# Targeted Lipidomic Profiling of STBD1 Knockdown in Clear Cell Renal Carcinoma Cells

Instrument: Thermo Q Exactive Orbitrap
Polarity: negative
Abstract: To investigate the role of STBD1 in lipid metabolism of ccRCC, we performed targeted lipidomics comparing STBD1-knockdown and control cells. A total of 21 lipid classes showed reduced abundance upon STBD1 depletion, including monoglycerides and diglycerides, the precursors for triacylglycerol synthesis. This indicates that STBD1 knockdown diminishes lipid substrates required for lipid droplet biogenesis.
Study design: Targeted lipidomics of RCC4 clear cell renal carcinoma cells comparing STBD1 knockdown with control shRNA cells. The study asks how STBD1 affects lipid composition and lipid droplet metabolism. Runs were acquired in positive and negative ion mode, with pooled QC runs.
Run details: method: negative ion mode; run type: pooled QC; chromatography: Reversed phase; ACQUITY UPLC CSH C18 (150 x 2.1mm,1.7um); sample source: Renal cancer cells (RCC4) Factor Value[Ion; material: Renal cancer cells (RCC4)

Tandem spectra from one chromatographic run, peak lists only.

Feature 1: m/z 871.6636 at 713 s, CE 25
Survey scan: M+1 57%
m/e;int
92.9525;0.48
152.9948;0.97
237.7346;0.56
247.2502;0.54
366.3520;0.67
384.0373;0.58
784.5976;1.00

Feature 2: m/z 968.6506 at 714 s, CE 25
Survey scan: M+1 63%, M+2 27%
m/e;int
100.9322;0.36
112.9839;0.05
115.9195;1.00
116.9271;0.03
158.9746;0.90

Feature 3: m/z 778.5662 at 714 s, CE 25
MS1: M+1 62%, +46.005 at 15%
m/e;int
100.9320;0.20
115.9194;1.00
158.9746;0.79
255.2341;0.10
288.9086;0.11
418.2910;0.11
435.5345;0.11
498.2904;0.09
543.4854;0.11

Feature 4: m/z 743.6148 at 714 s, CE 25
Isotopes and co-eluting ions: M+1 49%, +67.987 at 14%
m/e;int
128.8696;0.24
140.0098;0.30
140.0792;0.34
143.0011;0.26
281.2495;0.46
575.4064;1.00

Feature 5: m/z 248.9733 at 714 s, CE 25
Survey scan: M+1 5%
m/e;int
112.9843;0.03
248.9731;1.00

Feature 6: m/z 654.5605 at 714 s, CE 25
m/e;int
77.2943;0.25
97.4783;1.00
106.6617;0.25
148.2568;0.24
193.3316;0.31
219.5173;0.24
253.3236;0.25
441.8560;0.28

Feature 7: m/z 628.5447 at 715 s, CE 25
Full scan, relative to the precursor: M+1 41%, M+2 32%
m/e;int
82.0660;0.70
84.0428;0.69
209.9947;0.90
212.1987;0.95
229.9023;1.00
438.1744;0.85

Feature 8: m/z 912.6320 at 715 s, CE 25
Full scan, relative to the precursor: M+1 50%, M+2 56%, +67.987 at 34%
m/e;int
102.9555;1.00
112.9837;0.04
281.2494;0.13
363.3257;0.10
852.6474;0.09

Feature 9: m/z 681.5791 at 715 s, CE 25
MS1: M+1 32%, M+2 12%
m/e;int
114.1427;1.00
128.1085;0.99
272.8249;0.89

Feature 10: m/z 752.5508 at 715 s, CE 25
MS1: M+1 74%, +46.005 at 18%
m/e;int
79.0472;0.06
100.9323;0.30
115.9195;1.00
158.9750;0.71
227.2387;0.06
230.2688;0.07
238.0404;0.06
258.1983;0.07
385.0878;0.06
544.9555;0.06

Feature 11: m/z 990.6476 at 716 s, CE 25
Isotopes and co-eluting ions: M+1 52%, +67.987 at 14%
m/e;int
112.9844;1.00
180.9722;0.08

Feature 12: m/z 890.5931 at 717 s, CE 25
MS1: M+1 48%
m/e;int
78.9167;0.13
80.9154;1.00
